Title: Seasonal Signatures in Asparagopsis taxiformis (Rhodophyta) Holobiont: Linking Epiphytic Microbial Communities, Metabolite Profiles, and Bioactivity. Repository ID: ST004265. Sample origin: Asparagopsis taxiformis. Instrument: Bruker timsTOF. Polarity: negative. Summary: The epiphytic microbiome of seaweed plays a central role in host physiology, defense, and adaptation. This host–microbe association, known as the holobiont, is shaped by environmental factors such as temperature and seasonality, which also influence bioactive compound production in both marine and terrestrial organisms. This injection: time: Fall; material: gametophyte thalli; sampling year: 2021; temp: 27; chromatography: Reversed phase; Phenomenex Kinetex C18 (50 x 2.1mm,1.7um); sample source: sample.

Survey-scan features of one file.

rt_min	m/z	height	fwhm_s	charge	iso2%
10.77	585.2161	2.8e3	8	-	-
10.77	517.2825	2.1e3	39	-	-
10.77	801.5717	2.0e3	46	-	-
10.77	421.1489	2.0e3	92	-	-
10.77	691.5203	1.9e3	64	-	-
10.77	703.5447	1.8e3	41	-	-
10.77	455.2725	1.7e3	33	-	-
10.80	527.4469	6.5e3	36	1	-
10.80	561.1728	4.9e3	13	-	-
10.80	561.4378	3.8e3	60	-	-
10.80	525.1949	3.5e3	9	-	-
10.80	555.3099	2.9e3	58	-	-
10.80	645.5122	2.0e3	39	-	-
10.80	196.8428	2.0e3	51	-	-
10.80	749.5404	1.7e3	46	-	-
10.80	236.1059	1.6e3	9	-	-
10.83	717.4357	6.1e3	13	-	-
10.83	727.4176	5.1e3	17	1	-
10.83	549.3834	4.7e3	89	1	-
10.83	597.3682	4.4e3	58	-	-
10.83	172.9580	4.3e3	37	-	-
10.83	743.4480	3.5e3	9	-	-
10.83	707.4080	2.7e3	9	-	-
10.83	732.3308	2.7e3	26	-	-
10.83	613.3289	2.6e3	59	-	-
10.83	719.4502	2.4e3	27	-	-
10.83	718.6997	2.2e3	9	2	-
10.83	718.7218	2.1e3	11	-	-
10.83	144.9648	2.1e3	163	-	-
10.83	129.0559	1.8e3	41	-	-
10.83	719.9628	1.6e3	9	-	-
10.87	578.2688	8.0e3	15	1	-
10.87	638.2875	6.0e3	15	1	-
10.87	681.4118	5.0e3	11	1	-
10.87	719.5509	4.2e3	19	1	-
10.87	365.2185	2.8e3	52	-	-
10.87	719.4813	2.5e3	13	-	-
10.87	719.1055	2.4e3	9	-	-
10.87	718.9062	2.1e3	11	-	-
10.87	757.4268	2.0e3	38	-	-
10.87	531.3727	1.7e3	73	-	-
10.87	725.4033	1.7e3	11	-	-
10.87	846.6387	1.7e3	34	-	-
10.87	502.4185	1.7e3	49	-	-
10.87	687.4212	1.6e3	24	-	-
10.87	663.5190	1.5e3	13	-	-
10.90	669.4114	7.3e3	9	1	-
10.90	705.5825	6.3e3	37	1	-
10.90	840.4772	5.0e3	41	1	44
10.90	569.3288	4.8e3	28	1	58
10.90	657.4117	4.6e3	9	-	-
10.90	761.5773	4.5e3	72	1	45
10.90	737.4695	4.5e3	48	1	-
10.90	241.0746	4.1e3	76	-	-
10.90	850.5052	3.9e3	44	-	-
10.90	1175.7745	3.6e3	17	1	-
10.90	515.2815	3.6e3	64	-	-
10.90	357.3195	3.3e3	51	-	-
10.90	723.4967	2.9e3	36	1	-
10.90	443.1414	2.4e3	65	-	-
10.90	755.4247	2.2e3	26	-	-
10.90	719.1294	2.2e3	13	-	-
10.90	657.3350	2.0e3	37	-	-
10.90	121.0297	2.0e3	51	-	-
10.90	771.4425	2.0e3	24	-	-
10.90	103.0038	1.8e3	39	-	-
10.90	582.3593	1.8e3	75	-	-
10.90	433.2630	1.7e3	41	-	-
10.90	765.5569	1.6e3	30	-	-
10.90	618.2813	1.6e3	9	-	-
10.90	718.4778	1.6e3	19	-	-
10.93	354.3379	7.5e3	6	-	-
10.93	821.6456	6.1e3	30	1	63
10.93	715.4186	5.4e3	11	-	-
10.93	730.6278	4.8e3	54	1	-
10.93	1119.7138	4.7e3	8	-	-
10.93	864.5210	4.5e3	44	1	-
10.93	881.5430	4.4e3	7	-	-
10.93	221.0673	4.3e3	66	-	-
10.93	804.4997	4.2e3	47	1	-
10.93	697.5253	4.0e3	17	-	-
10.93	485.2709	3.8e3	55	-	-
10.93	392.3153	3.8e3	9	-	-
10.93	194.9060	3.5e3	19	-	-
10.93	725.4397	3.3e3	15	1	-
10.93	525.3106	3.2e3	86	-	-
10.93	714.6251	3.1e3	28	-	-
10.93	537.3952	3.1e3	47	-	-
10.93	647.3058	2.6e3	47	-	-
10.93	585.3604	2.5e3	50	-	-
10.93	553.3118	2.3e3	48	-	-
10.93	755.5273	2.3e3	47	1	74
10.93	669.6044	2.1e3	46	-	-
10.93	831.5249	2.0e3	9	-	-
10.93	733.4342	2.0e3	66	-	-
10.93	598.3698	2.0e3	65	-	-
10.93	174.0774	1.9e3	34	-	-
10.93	614.3582	1.9e3	20	-	-
10.93	720.6007	1.9e3	32	-	-
10.93	625.3978	1.8e3	36	-	-
10.93	446.2417	1.8e3	53	-	-
10.93	540.3278	1.7e3	39	-	-
10.93	562.4399	1.6e3	41	-	-
10.93	469.2874	1.5e3	47	-	-
10.96	620.4839	6.5e3	93	-	-
10.96	240.0791	6.0e3	70	-	-
10.96	509.2615	5.7e3	125	1	-
10.96	701.5418	5.1e3	49	1	-
10.96	711.5408	4.9e3	13	1	-
10.96	501.4164	4.1e3	67	-	-
10.96	479.3050	3.6e3	57	1	-
10.96	821.5432	3.1e3	15	-	-
10.96	709.4887	3.0e3	31	1	-
10.96	692.5781	2.9e3	32	-	-
10.96	845.6358	2.6e3	44	-	-
10.96	367.1623	2.6e3	67	-	-
10.96	773.6327	2.6e3	53	-	-
10.96	328.2861	2.4e3	9	-	-
10.96	815.5882	2.4e3	51	-	-
10.96	383.1749	2.4e3	85	-	-
10.96	735.5267	2.2e3	78	-	-
10.96	100.9262	2.2e3	37	-	-
10.96	425.1854	1.9e3	61	-	-
10.99	288.7787	4.4e3	39	-	-
10.99	419.1516	3.7e3	101	-	-
10.99	237.0986	2.1e3	81	-	-
10.99	736.5281	1.7e3	41	-	-
10.99	311.1690	1.7e3	21	-	-
10.99	101.9338	1.7e3	24	-	-
10.99	527.2700	1.6e3	13	-	-
11.02	493.3896	6.1e3	9	-	-
11.02	230.8310	3.4e3	62	-	-
11.02	689.5012	2.6e3	9	-	-
11.02	443.3562	1.7e3	9	-	-
11.02	198.8400	1.3e3	13	-	-
11.05	228.8331	6.6e3	66	-	-
11.05	691.3960	6.4e3	6	-	-
11.05	307.1956	4.9e3	76	-	-
11.05	700.6095	3.7e3	30	-	-
11.05	226.8347	3.4e3	82	-	-
11.05	299.0447	3.4e3	81	-	-
11.05	115.9207	2.4e3	65	-	-
11.05	739.4174	2.2e3	7	-	-
11.05	323.2958	1.9e3	13	-	-
11.05	123.9019	1.7e3	25	-	-
11.05	779.5736	1.5e3	23	-	-
11.05	612.3860	1.5e3	14	-	-
11.05	526.3123	1.5e3	15	-	-
11.05	294.1792	1.3e3	17	-	-
11.05	535.3032	1.2e3	9	-	-
11.08	571.2595	7.9e3	12	-	-
11.08	547.4219	7.8e3	88	-	-
11.08	709.4082	7.1e3	7	-	-
11.08	654.6042	7.1e3	28	1	-
11.08	130.9442	6.7e3	41	-	-
11.08	611.4667	5.6e3	11	1	-
11.08	582.3011	5.3e3	17	1	98
11.08	609.2336	5.1e3	12	1	79
11.08	425.3634	5.1e3	17	1	-
11.08	436.8552	4.9e3	9	2	-
11.08	596.3168	4.4e3	13	1	94
11.08	536.2960	4.3e3	18	1	104
11.08	607.2358	3.4e3	11	-	-
11.08	576.2662	3.1e3	13	-	-
11.08	762.5475	2.4e3	29	-	-
11.08	325.1847	1.7e3	37	-	-
11.08	741.4321	1.6e3	9	-	-
11.08	683.6293	1.6e3	16	-	-
11.08	760.5452	1.5e3	21	-	-
11.12	711.4212	7.4e3	8	-	-
11.12	663.4876	6.5e3	104	-	-
11.12	242.7904	5.4e3	6	-	-
11.12	781.5091	5.0e3	9	1	-
11.12	589.1855	4.6e3	17	1	73
11.12	553.2086	4.5e3	13	1	-
11.12	613.2290	3.7e3	12	-	-
11.12	575.2583	3.2e3	11	-	-
11.12	491.3731	2.6e3	9	-	-
11.12	615.2282	2.1e3	7	-	-
11.12	871.4570	1.4e3	17	-	-
11.12	236.1058	1.2e3	11	-	-
11.15	965.4487	4.5e3	7	1	-
11.15	955.4197	4.4e3	10	1	42
11.15	599.2180	3.9e3	16	-	-
11.15	808.5310	3.0e3	25	1	-
11.15	759.6173	2.8e3	74	1	-
11.15	724.4557	2.7e3	84	1	-
11.15	551.2097	2.5e3	12	-	-
11.15	791.5330	2.5e3	13	1	-
11.15	587.1891	2.4e3	9	-	-
11.15	979.4627	2.4e3	7	-	-
11.15	805.5467	2.3e3	12	-	-
11.15	597.2153	2.0e3	13	-	-
11.15	851.5085	1.9e3	38	-	-
11.15	127.0016	1.8e3	59	-	-
11.15	187.8770	1.8e3	42	-	-
11.15	320.9984	1.7e3	8	-	-
11.15	302.9878	1.6e3	7	-	-
11.15	253.0937	1.5e3	48	-	-
11.18	601.2290	5.2e3	16	1	53
11.18	798.5553	4.3e3	25	1	-
11.18	651.5198	1.6e3	21	-	-
11.18	519.3056	1.3e3	10	-	-
11.21	587.2142	7.5e3	14	1	49
11.21	541.2089	6.7e3	17	1	54
11.21	539.2106	4.1e3	14	1	-
11.21	575.1876	3.9e3	16	-	-
11.21	585.2161	3.8e3	16	-	-
11.21	411.3484	3.4e3	12	-	-
11.21	671.4279	3.2e3	8	-	-
11.21	236.1058	1.2e3	11	-	-
11.21	592.4344	1.1e3	8	-	-
11.23	832.6772	5.4e3	83	-	-
11.23	311.1173	2.5e3	83	-	-
11.23	435.3842	2.1e3	8	-	-
11.23	325.3117	2.1e3	19	-	-
11.23	511.2699	1.6e3	6	-	-
11.23	591.4629	1.4e3	9	-	-
11.25	449.8640	1.9e3	5	-	-
11.25	581.1813	1.4e3	9	-	-
11.25	521.3045	1.2e3	8	-	-
11.28	326.2702	2.3e3	10	-	-
11.30	672.2729	7.2e3	9	1	-
11.30	332.2964	1.5e3	6	-	-
11.32	640.3022	5.8e3	11	1	-
11.32	476.2762	3.9e3	10	-	-
11.32	496.2821	3.5e3	9	-	-
11.32	556.3004	2.9e3	9	-	-
11.32	391.0214	2.2e3	10	-	-
11.32	405.0369	2.2e3	9	-	-
11.34	363.3268	4.5e3	8	-	-
11.40	101.9337	1.5e3	13	-	-
11.42	491.3739	3.1e3	7	-	-
11.43	497.3402	3.1e3	7	-	-
11.43	445.3683	2.5e3	6	-	-
11.43	483.3245	1.9e3	4	-	-
11.43	411.3479	1.3e3	4	-	-
11.45	481.4266	3.0e3	9	-	-
11.45	720.2946	1.9e3	5	-	-
11.45	339.3267	1.6e3	7	-	-
11.52	314.8943	1.4e3	10	-	-
11.54	325.3109	2.4e3	15	-	-
11.58	234.9206	2.1e3	20	-	-
11.60	316.8892	2.4e3	23	-	-
11.60	523.4362	1.9e3	8	-	-
11.60	381.3375	1.5e3	4	-	-
11.61	376.8561	3.5e3	17	-	-
11.63	240.9082	4.7e3	17	-	-
11.63	154.9474	3.5e3	46	-	-
11.65	378.8520	3.0e3	15	-	-
11.65	174.9541	2.2e3	15	-	-
11.65	438.8178	1.6e3	6	-	-
11.65	418.8108	1.5e3	10	-	-
11.67	278.8718	5.0e3	14	-	-
11.67	320.8814	4.3e3	11	-	-
11.67	176.9494	3.8e3	22	-	-
11.67	298.8788	3.2e3	12	-	-
11.67	416.8144	3.0e3	13	-	-
11.67	100.9680	2.5e3	18	-	-
11.67	380.8478	1.9e3	11	-	-
11.67	436.8209	1.7e3	11	-	-
11.67	119.9245	1.4e3	8	-	-
11.69	178.9452	7.2e3	14	-	-
11.69	198.8972	5.5e3	29	-	-
11.69	300.8750	2.9e3	11	-	-
11.69	239.9117	2.4e3	17	-	-
11.69	132.9002	2.4e3	28	-	-
11.69	216.8539	1.9e3	7	-	-
11.69	382.8417	1.8e3	10	-	-
11.69	374.8607	1.7e3	16	-	-
11.69	156.9433	1.5e3	13	-	-
11.69	184.8637	1.4e3	12	-	-
11.69	511.1818	1.2e3	9	-	-
11.72	277.8749	4.9e3	14	-	-
11.72	180.9407	4.3e3	14	-	-
11.72	158.9388	3.7e3	18	-	-
11.72	174.8871	1.8e3	13	-	-
11.72	160.9350	1.7e3	10	-	-
11.72	384.8361	1.6e3	11	-	-
11.74	135.8950	5.0e3	27	-	-
11.74	356.8486	2.1e3	20	-	-
11.74	137.8919	2.0e3	15	-	-
11.76	237.9160	3.8e3	22	-	-
11.79	156.9553	1.5e3	8	-	-
11.81	354.8549	3.0e3	26	-	-
11.81	274.8799	2.9e3	15	-	-
11.83	134.9732	2.3e3	65	-	-
11.83	304.8587	1.2e3	7	-	-
11.84	196.9025	4.2e3	70	-	-
11.88	246.8985	4.7e3	19	-	-
11.90	180.9265	2.2e3	25	-	-
11.90	429.2131	1.4e3	8	-	-
11.92	352.8615	6.2e3	21	-	-
11.92	286.8908	4.2e3	20	-	-
11.92	116.9724	2.0e3	25	-	-
11.92	288.8888	1.8e3	12	-	-
11.92	248.8953	1.8e3	12	-	-
11.92	410.8226	1.4e3	9	-	-
11.93	392.8554	3.9e3	22	-	-
11.96	118.9519	4.4e3	18	-	-
11.96	458.8271	2.5e3	40	-	-
11.96	498.8200	1.5e3	14	-	-
11.98	226.8304	3.5e3	41	-	-
11.98	188.9054	1.4e3	19	-	-
12.00	120.9488	1.5e3	10	-	-
12.05	176.8955	4.1e3	53	-	-
12.05	238.8702	1.7e3	8	-	-
12.05	237.8719	1.6e3	10	-	-
12.05	215.8376	1.4e3	21	-	-
12.07	240.8710	2.4e3	22	-	-
12.07	199.1703	1.3e3	13	-	-
12.09	325.3114	2.8e3	13	-	-
12.09	162.8934	1.9e3	21	-	-
12.09	626.7916	1.6e3	19	-	-
12.09	234.8724	1.4e3	10	-	-
12.11	195.9060	6.0e3	63	-	-
12.11	244.8750	5.3e3	47	-	-
12.11	159.8936	1.5e3	12	-	-
12.13	384.8766	2.7e3	37	-	-
12.13	540.8210	2.4e3	42	-	-
12.15	824.7245	4.3e3	27	-	-
12.15	310.9352	2.5e3	57	-	-
12.15	362.8906	2.4e3	16	-	-
12.15	192.9117	1.9e3	48	-	-
12.15	115.9207	1.9e3	31	-	-
12.15	468.8537	1.6e3	14	-	-
12.15	593.8079	1.4e3	11	-	-
12.15	732.7580	1.4e3	7	-	-
12.15	738.7578	1.4e3	15	-	-
12.15	758.7521	1.2e3	14	-	-
12.17	162.9602	4.0e3	55	-	-
12.17	640.7831	2.6e3	26	-	-
12.17	559.8154	2.6e3	26	-	-
12.17	685.7761	1.9e3	19	-	-
12.17	216.9343	1.9e3	16	-	-
12.17	361.8832	1.8e3	17	-	-
12.17	646.7873	1.7e3	19	-	-
12.17	852.7158	1.3e3	9	-	-
12.18	141.0169	5.0e3	124	-	-
12.18	587.7995	1.8e3	15	-	-
12.18	679.7749	1.6e3	7	-	-
12.18	620.7848	1.6e3	18	-	-
12.18	256.9270	1.6e3	14	-	-
12.18	652.7890	1.6e3	24	-	-
12.20	347.8867	7.8e3	24	-	-
12.20	456.8348	3.4e3	39	-	-
12.20	579.8117	3.2e3	24	-	-
12.20	416.8995	3.0e3	36	-	-
12.20	138.9105	2.9e3	59	-	-
12.20	428.8610	2.7e3	19	-	-
12.20	456.8041	2.6e3	35	-	-
12.20	632.7941	2.5e3	24	-	-
12.20	390.8318	2.4e3	40	-	-
12.20	322.8983	1.9e3	17	-	-
12.20	628.7710	1.8e3	26	-	-
12.20	673.7669	1.7e3	14	-	-
12.20	534.8227	1.6e3	19	-	-
12.20	556.7977	1.4e3	42	-	-
12.20	746.7488	1.4e3	9	-	-
12.20	840.6987	1.4e3	21	-	-
12.20	328.8953	1.4e3	10	-	-
12.20	496.7967	1.3e3	23	-	-
12.22	718.7613	3.7e3	25	-	-
12.22	310.8783	3.3e3	55	-	-
12.22	376.9068	3.2e3	45	-	-
12.22	375.8558	2.6e3	31	-	-
12.22	375.8702	2.6e3	33	-	-
12.22	522.8060	2.4e3	40	-	-
12.22	414.8652	1.7e3	15	-	-
12.24	140.9783	4.2e3	49	-	-
12.24	178.9030	3.0e3	53	-	-
12.24	401.8709	2.7e3	33	-	-
12.24	350.8396	2.7e3	33	-	-
12.24	930.6889	1.7e3	23	-	-
12.24	734.7352	1.2e3	6	-	-
12.25	416.8420	4.3e3	40	-	-
12.25	546.8253	4.3e3	34	-	-
12.25	417.8612	3.0e3	39	-	-
12.25	665.7800	2.9e3	22	-	-
12.25	284.8676	2.9e3	45	-	-
12.25	355.8739	2.2e3	25	-	-
12.25	562.8001	2.0e3	35	-	-
12.25	395.8513	1.9e3	21	-	-
12.27	408.8557	2.4e3	33	-	-
12.27	246.9427	2.3e3	52	-	-
12.27	580.8125	2.0e3	39	-	-
12.29	368.8846	1.6e3	30	-	-
12.30	244.9060	2.5e3	54	-	-
12.30	156.9213	1.8e3	50	-	-
12.32	350.8704	4.0e3	51	-	-
12.32	270.9428	2.7e3	54	-	-
12.32	482.8712	1.9e3	33	-	-
12.32	351.8906	1.5e3	19	-	-
12.32	182.9889	1.4e3	17	-	-
12.34	373.8854	1.8e3	28	-	-
12.34	670.7567	1.3e3	15	-	-
12.36	172.8429	1.2e3	9	-	-
12.37	272.8835	4.2e3	77	-	-
12.37	335.9003	1.6e3	29	-	-
12.39	204.9708	2.0e3	60	-	-
